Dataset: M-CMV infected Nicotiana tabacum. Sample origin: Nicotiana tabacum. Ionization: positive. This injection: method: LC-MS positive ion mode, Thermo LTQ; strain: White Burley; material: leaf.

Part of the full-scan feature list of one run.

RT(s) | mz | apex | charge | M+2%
342 | 881.4 | 2.0e4 | - | -
342 | 982.9 | 1.4e4 | - | -
342 | 233.2 | 1.3e4 | - | -
342 | 795.7 | 1.3e4 | - | -
342 | 300.5 | 3.5e4 | - | -
342 | 322.5 | 1.7e4 | - | -
342 | 787.9 | 1.7e4 | - | -
342 | 160.3 | 1.7e4 | - | -
342 | 381.4 | 1.5e4 | - | -
342 | 756.8 | 1.4e4 | - | -
343 | 721.8 | 5.1e4 | - | -
343 | 90.9 | 3.9e4 | - | -
343 | 239.3 | 2.0e4 | - | -
343 | 599.5 | 1.5e4 | - | -
343 | 902.7 | 1.5e4 | - | -
343 | 915.1 | 1.4e4 | - | -
343 | 931.1 | 1.4e4 | - | -
343 | 933.8 | 1.3e4 | - | -
343 | 923.8 | 1.3e4 | - | -
343 | 857.9 | 1.3e4 | - | -
343 | 837.0 | 1.2e4 | - | -
343 | 651.8 | 1.1e4 | - | -
343 | 611.4 | 1.1e4 | - | -
343 | 663.7 | 1.1e4 | - | -
343 | 179.4 | 1.0e4 | - | -
343 | 921.0 | 1.0e4 | - | -
343 | 820.0 | 9.9e3 | - | -
343 | 749.6 | 9.7e3 | - | -
343 | 477.5 | 9.6e3 | - | -
343 | 951.9 | 3.2e4 | 1 | -
343 | 600.6 | 2.2e4 | - | -
343 | 723.9 | 1.6e4 | 1 | -
343 | 728.5 | 1.2e4 | - | -
343 | 852.5 | 1.1e4 | - | -
343 | 623.6 | 1.1e4 | - | -
343 | 341.1 | 1.0e4 | - | -
344 | 278.6 | 5.9e4 | - | -
344 | 357.4 | 2.6e4 | - | -
344 | 829.8 | 2.3e4 | 1 | -
344 | 817.7 | 2.0e4 | - | -
344 | 654.8 | 1.3e4 | - | -
344 | 851.5 | 1.0e4 | - | -
344 | 981.6 | 1.0e4 | - | -
344 | 991.1 | 9.5e3 | - | -
344 | 926.3 | 9.5e3 | - | -
344 | 568.0 | 2.4e4 | - | -
344 | 862.9 | 2.2e4 | - | -
344 | 825.9 | 2.2e4 | - | -
344 | 317.4 | 1.8e4 | - | -
344 | 568.9 | 1.5e4 | 1 | -
344 | 803.5 | 1.3e4 | - | -
344 | 759.8 | 1.3e4 | - | -
344 | 942.6 | 1.1e4 | - | -
344 | 913.0 | 1.0e4 | - | -
344 | 882.0 | 2.9e4 | - | -
344 | 866.4 | 1.6e4 | - | -
344 | 704.0 | 1.5e4 | - | -
344 | 970.2 | 1.0e4 | - | -
345 | 832.2 | 5.5e4 | 1 | -
345 | 838.9 | 3.4e4 | 1 | -
345 | 615.5 | 2.8e4 | - | -
345 | 896.7 | 2.2e4 | 1 | -
345 | 745.8 | 1.8e4 | - | -
345 | 448.2 | 1.7e4 | - | -
345 | 768.5 | 1.5e4 | - | -
345 | 950.8 | 1.4e4 | - | -
345 | 796.6 | 1.3e4 | - | -
345 | 285.3 | 1.3e4 | - | -
345 | 857.3 | 1.3e4 | - | -
345 | 690.7 | 1.1e4 | 1 | -
345 | 449.2 | 9.6e3 | - | -
345 | 840.7 | 1.9e4 | - | -
345 | 838.5 | 1.8e4 | - | -
345 | 916.1 | 1.5e4 | 1 | -
345 | 778.2 | 1.2e4 | - | -
345 | 899.9 | 1.2e4 | - | -
345 | 967.7 | 1.1e4 | 1 | -
345 | 792.9 | 1.1e4 | - | -
345 | 999.7 | 1.0e4 | - | -
346 | 875.8 | 2.7e4 | - | -
346 | 816.5 | 2.3e4 | - | -
346 | 820.5 | 1.2e4 | - | -
346 | 842.9 | 1.0e4 | - | -
346 | 982.1 | 1.0e4 | - | -
346 | 635.7 | 4.4e4 | 1 | 27
346 | 910.8 | 4.2e4 | 1 | -
346 | 947.7 | 3.7e4 | - | -
346 | 905.8 | 2.8e4 | - | -
346 | 889.8 | 2.6e4 | 1 | -
346 | 826.6 | 2.0e4 | - | -
346 | 551.4 | 1.7e4 | - | -
346 | 750.8 | 1.4e4 | - | -
346 | 777.6 | 1.4e4 | - | -
346 | 824.7 | 1.4e4 | - | -
346 | 987.2 | 1.3e4 | - | -
346 | 811.7 | 1.1e4 | - | -
346 | 752.9 | 1.0e4 | - | -
346 | 946.1 | 5.3e4 | - | -
346 | 313.4 | 4.4e4 | 1 | -
346 | 619.8 | 3.7e4 | 1 | -
346 | 944.9 | 2.6e4 | - | -
346 | 880.5 | 2.5e4 | - | -
346 | 973.1 | 1.7e4 | - | -
346 | 883.8 | 1.5e4 | - | -
346 | 970.9 | 1.2e4 | 1 | -
346 | 938.9 | 1.2e4 | - | -
346 | 841.9 | 9.9e3 | - | -
346 | 856.8 | 9.5e3 | - | -
347 | 880.0 | 3.2e4 | - | -
347 | 611.9 | 3.1e4 | - | -
347 | 629.9 | 2.2e4 | - | -
347 | 796.8 | 2.1e4 | - | -
347 | 878.9 | 2.0e4 | - | -
347 | 792.2 | 1.9e4 | - | -
347 | 997.9 | 1.7e4 | - | -
347 | 668.8 | 1.6e4 | - | -
347 | 770.5 | 1.5e4 | - | -
347 | 601.6 | 4.1e4 | 1 | 22
347 | 865.3 | 1.8e4 | - | -
347 | 962.9 | 1.0e4 | - | -
347 | 270.4 | 9.6e3 | - | -
348 | 973.8 | 1.4e4 | - | -
348 | 640.4 | 1.2e4 | - | -
348 | 819.7 | 9.8e3 | - | -
348 | 959.0 | 9.5e3 | 1 | -
348 | 228.3 | 2.2e4 | - | -
348 | 882.6 | 2.0e4 | - | -
348 | 827.7 | 1.8e4 | - | -
348 | 300.5 | 1.5e4 | - | -
348 | 749.8 | 1.3e4 | - | -
348 | 789.2 | 1.0e4 | - | -
349 | 848.9 | 3.6e4 | - | -
349 | 977.6 | 2.1e4 | - | -
349 | 584.5 | 1.7e4 | - | -
349 | 374.4 | 1.5e4 | - | -
349 | 795.7 | 1.2e4 | - | -
349 | 325.4 | 1.2e4 | - | -
349 | 863.4 | 2.0e4 | - | -
349 | 379.5 | 1.6e4 | - | -
349 | 592.4 | 1.5e4 | - | -
349 | 609.9 | 9.9e3 | - | -
350 | 597.7 | 2.6e4 | 1 | -
350 | 914.0 | 1.9e4 | - | -
350 | 883.3 | 1.3e4 | - | -
350 | 820.1 | 1.1e4 | - | -
350 | 877.7 | 1.0e4 | - | -
350 | 807.9 | 2.2e4 | - | -
350 | 359.7 | 1.7e4 | - | -
350 | 979.8 | 1.1e4 | - | -
350 | 846.6 | 3.0e4 | 1 | -
350 | 867.0 | 2.3e4 | - | -
350 | 879.6 | 1.5e4 | - | -
350 | 151.1 | 1.4e4 | - | -
350 | 90.2 | 1.0e4 | - | -
351 | 936.8 | 2.0e4 | 1 | -
351 | 804.0 | 1.5e4 | - | -
351 | 845.5 | 1.4e4 | - | -
351 | 826.4 | 2.2e4 | - | -
351 | 228.2 | 1.8e4 | - | -
351 | 930.4 | 1.8e4 | - | -
351 | 864.8 | 1.4e4 | - | -
351 | 364.3 | 1.2e4 | - | -
351 | 244.2 | 1.1e4 | - | -
352 | 366.5 | 5.5e4 | 1 | -
352 | 766.0 | 4.1e4 | - | -
352 | 837.8 | 1.5e4 | - | -
352 | 388.4 | 1.5e4 | - | -
352 | 916.4 | 1.3e4 | - | -
352 | 813.8 | 4.4e4 | 1 | -
352 | 360.3 | 3.5e4 | 1 | -
352 | 714.6 | 3.0e4 | 1 | -
352 | 469.6 | 2.9e4 | 1 | -
352 | 923.8 | 2.7e4 | - | -
352 | 934.6 | 1.9e4 | - | -
352 | 918.1 | 1.6e4 | - | -
352 | 962.4 | 1.6e4 | - | -
352 | 925.9 | 1.5e4 | - | -
352 | 996.2 | 1.4e4 | - | -
352 | 742.6 | 1.3e4 | 1 | -
352 | 928.8 | 1.2e4 | - | -
352 | 365.5 | 1.0e4 | - | -
352 | 789.9 | 1.0e4 | - | -
353 | 782.2 | 5.2e4 | - | -
353 | 951.9 | 2.5e4 | 1 | -
353 | 322.5 | 2.2e4 | - | -
353 | 816.8 | 1.4e4 | - | -
353 | 740.0 | 1.1e4 | - | -
353 | 949.0 | 1.0e4 | - | -
353 | 818.6 | 9.9e3 | - | -
353 | 935.9 | 3.6e4 | - | -
353 | 917.7 | 1.8e4 | - | -
353 | 868.0 | 1.8e4 | 1 | -
353 | 827.5 | 1.6e4 | - | -
353 | 835.8 | 1.3e4 | - | -
353 | 748.0 | 1.2e4 | - | -
353 | 769.5 | 1.1e4 | - | -
354 | 838.9 | 2.1e4 | - | -
354 | 362.3 | 1.3e4 | - | -
354 | 926.8 | 1.1e4 | - | -
354 | 736.0 | 1.0e4 | - | -
354 | 641.9 | 3.2e4 | 1 | -
354 | 740.6 | 2.6e4 | - | -
354 | 880.7 | 2.4e4 | - | -
354 | 862.0 | 1.7e4 | - | -
354 | 839.2 | 1.5e4 | - | -
354 | 300.4 | 1.4e4 | - | -
354 | 184.2 | 1.3e4 | - | -
354 | 786.7 | 3.6e4 | 1 | -
354 | 850.0 | 2.2e4 | - | -
354 | 924.7 | 2.2e4 | - | -
354 | 902.7 | 2.1e4 | - | -
354 | 918.8 | 1.9e4 | - | -
354 | 736.6 | 1.8e4 | 1 | -
354 | 431.4 | 1.8e4 | - | -
354 | 931.9 | 1.6e4 | - | -
354 | 471.6 | 1.3e4 | - | -
354 | 768.7 | 1.3e4 | - | -
354 | 923.0 | 1.3e4 | - | -
354 | 929.9 | 1.3e4 | 1 | -
354 | 890.0 | 1.2e4 | - | -
354 | 856.5 | 1.2e4 | - | -
354 | 892.9 | 1.2e4 | - | -
354 | 997.1 | 9.5e3 | - | -
355 | 702.5 | 4.7e4 | - | -
355 | 882.3 | 3.1e4 | - | -
355 | 636.5 | 3.0e4 | 1 | -
355 | 726.5 | 2.2e4 | - | -
355 | 755.6 | 2.1e4 | - | -
355 | 759.8 | 1.7e4 | - | -
355 | 859.8 | 1.4e4 | - | -
355 | 854.4 | 1.3e4 | - | -
355 | 235.2 | 1.3e4 | - | -
355 | 984.0 | 1.2e4 | 1 | -
355 | 922.7 | 1.2e4 | - | -
355 | 989.6 | 1.2e4 | - | -
355 | 915.9 | 1.1e4 | - | -
355 | 90.1 | 1.1e4 | - | -
355 | 619.6 | 1.1e4 | - | -
355 | 833.7 | 1.1e4 | - | -
355 | 828.5 | 1.1e4 | - | -
355 | 877.6 | 1.1e4 | - | -
355 | 707.9 | 1.0e4 | - | -
355 | 216.4 | 9.9e3 | - | -
355 | 705.9 | 4.7e4 | - | -
355 | 567.3 | 2.1e4 | - | -
355 | 598.7 | 2.1e4 | - | -
355 | 741.8 | 1.7e4 | - | -
355 | 792.2 | 1.4e4 | - | -
355 | 864.2 | 1.3e4 | - | -
355 | 823.8 | 1.2e4 | - | -
355 | 363.2 | 1.0e4 | - | -
355 | 796.0 | 1.0e4 | - | -
356 | 811.8 | 4.2e4 | 1 | -
356 | 643.8 | 2.5e4 | 1 | -
356 | 653.6 | 2.3e4 | 1 | -
356 | 834.8 | 1.8e4 | - | -
356 | 850.9 | 1.7e4 | - | -
356 | 158.3 | 1.3e4 | - | -
356 | 621.5 | 1.1e4 | 1 | -
356 | 906.8 | 2.6e4 | - | -
356 | 122.9 | 2.0e4 | - | -
356 | 295.0 | 2.0e4 | 1 | -
356 | 852.0 | 1.6e4 | 1 | -
356 | 647.7 | 1.3e4 | - | -
356 | 931.4 | 1.3e4 | - | -
356 | 974.9 | 1.2e4 | - | -
356 | 978.7 | 1.2e4 | - | -
356 | 964.0 | 1.0e4 | - | -
357 | 706.9 | 2.4e4 | - | -
357 | 975.8 | 1.7e4 | 1 | -
357 | 666.8 | 1.6e4 | - | -
357 | 685.7 | 2.9e4 | - | -
357 | 667.8 | 1.2e4 | - | -
358 | 704.9 | 3.3e4 | - | -
358 | 905.8 | 2.8e4 | - | -
358 | 901.7 | 2.0e4 | - | -
358 | 933.9 | 1.9e4 | - | -
358 | 876.8 | 1.8e4 | 1 | -
358 | 788.8 | 1.5e4 | - | -
358 | 825.6 | 1.4e4 | - | -
358 | 900.8 | 1.4e4 | - | -
358 | 767.0 | 1.3e4 | - | -
358 | 820.8 | 1.2e4 | - | -
358 | 861.6 | 1.2e4 | - | -
358 | 967.9 | 1.2e4 | - | -
358 | 829.8 | 1.2e4 | - | -
358 | 455.6 | 1.2e4 | - | -
358 | 790.9 | 1.2e4 | - | -
358 | 346.4 | 1.0e4 | - | -
358 | 808.8 | 4.3e4 | 1 | -
358 | 801.8 | 4.2e4 | - | -
358 | 754.6 | 3.2e4 | - | -
358 | 306.4 | 2.9e4 | 1 | -
358 | 686.7 | 2.1e4 | 1 | -
358 | 759.9 | 1.7e4 | - | -
358 | 953.8 | 1.5e4 | 1 | -
358 | 768.0 | 1.5e4 | - | -
358 | 744.7 | 1.4e4 | 1 | -
358 | 789.8 | 1.4e4 | - | -
358 | 623.7 | 1.3e4 | - | -
358 | 832.7 | 1.0e4 | - | -
358 | 864.8 | 2.8e4 | - | -
358 | 883.6 | 2.1e4 | 1 | -
358 | 815.9 | 1.9e4 | - | -
358 | 369.4 | 1.9e4 | 1 | -
358 | 836.9 | 1.8e4 | - | -
358 | 761.0 | 1.6e4 | - | -
358 | 999.5 | 1.2e4 | - | -
358 | 966.9 | 9.7e3 | - | -
359 | 935.4 | 3.9e4 | - | -
359 | 956.7 | 3.2e4 | 1 | -
359 | 855.9 | 2.0e4 | 1 | -
359 | 842.5 | 1.0e4 | - | -
359 | 961.2 | 1.0e4 | - | -
359 | 597.8 | 1.6e4 | - | -
360 | 865.5 | 5.0e4 | 1 | 17
360 | 593.6 | 1.6e4 | - | -
360 | 876.4 | 1.2e4 | - | -
360 | 580.4 | 1.1e4 | - | -
360 | 310.5 | 2.1e4 | - | -
360 | 538.2 | 1.0e4 | - | -
361 | 592.4 | 1.7e4 | - | -
361 | 388.3 | 5.9e4 | 1 | -
361 | 371.3 | 2.6e4 | 1 | -
361 | 590.9 | 1.2e4 | - | -
361 | 862.0 | 9.9e3 | - | -
361 | 388.1 | 4.5e4 | 1 | -
361 | 387.6 | 1.6e4 | - | -
361 | 585.8 | 1.0e4 | - | -
362 | 341.6 | 5.5e4 | 1 | -
362 | 705.9 | 4.3e4 | - | -
362 | 591.4 | 3.6e4 | - | -
362 | 552.1 | 1.6e4 | - | -
362 | 443.6 | 1.4e4 | - | -
362 | 688.6 | 1.0e4 | - | -
362 | 804.2 | 4.2e4 | - | -
362 | 934.9 | 2.7e4 | - | -
362 | 939.1 | 2.0e4 | - | -
362 | 449.4 | 1.9e4 | 1 | -
362 | 448.7 | 1.2e4 | - | -
362 | 943.5 | 1.1e4 | - | -
362 | 397.4 | 9.6e3 | - | -
363 | 659.5 | 3.0e4 | 1 | -
363 | 658.5 | 2.1e4 | - | -
363 | 728.4 | 1.4e4 | - | -
363 | 977.0 | 1.3e4 | - | -
363 | 303.5 | 2.1e4 | - | -
363 | 706.9 | 1.9e4 | - | -
363 | 657.9 | 1.8e4 | - | -
363 | 977.9 | 1.5e4 | - | -
363 | 122.9 | 1.2e4 | - | -
363 | 302.4 | 1.1e4 | - | -
364 | 872.8 | 2.6e4 | - | -
364 | 602.5 | 2.3e4 | 1 | -
364 | 637.8 | 1.8e4 | - | -
364 | 160.2 | 1.0e4 | - | -
364 | 844.7 | 9.8e3 | - | -
364 | 638.5 | 4.8e4 | 1 | -
364 | 817.4 | 1.6e4 | - | -
364 | 189.2 | 1.2e4 | - | -
364 | 216.4 | 1.0e4 | - | -
364 | 930.7 | 9.9e3 | - | -
365 | 850.8 | 3.2e4 | 1 | -
365 | 983.8 | 3.2e4 | - | -
365 | 628.5 | 2.6e4 | - | -
365 | 643.9 | 2.5e4 | 1 | -
365 | 876.9 | 2.4e4 | - | -
365 | 640.6 | 2.2e4 | 1 | -
365 | 854.3 | 2.0e4 | - | -
365 | 336.4 | 1.9e4 | - | -
365 | 964.3 | 1.7e4 | - | -
365 | 950.0 | 1.6e4 | - | -
365 | 976.6 | 1.6e4 | - | -
365 | 822.1 | 1.6e4 | - | -
365 | 853.3 | 1.5e4 | - | -
365 | 893.8 | 1.5e4 | - | -
365 | 923.0 | 1.5e4 | - | -
365 | 208.2 | 1.5e4 | - | -
365 | 766.7 | 1.5e4 | - | -
365 | 969.8 | 1.4e4 | - | -
365 | 841.9 | 1.4e4 | - | -
365 | 978.7 | 1.2e4 | - | -
365 | 752.1 | 1.2e4 | 1 | -
365 | 722.9 | 1.2e4 | 1 | -
365 | 429.4 | 1.1e4 | - | -
365 | 176.1 | 1.1e4 | - | -
365 | 445.5 | 1.0e4 | - | -
365 | 618.0 | 1.0e4 | - | -
365 | 370.6 | 9.6e3 | - | -
365 | 593.6 | 4.6e4 | 1 | -
365 | 909.8 | 3.8e4 | 1 | -
365 | 614.6 | 3.4e4 | 1 | -
365 | 754.6 | 3.0e4 | 1 | -
365 | 849.9 | 2.7e4 | - | -
365 | 908.9 | 2.5e4 | - | -
365 | 848.9 | 2.5e4 | - | -
365 | 704.8 | 2.4e4 | - | -
365 | 703.6 | 2.2e4 | - | -
365 | 619.7 | 2.1e4 | 1 | -
365 | 613.7 | 2.0e4 | - | -
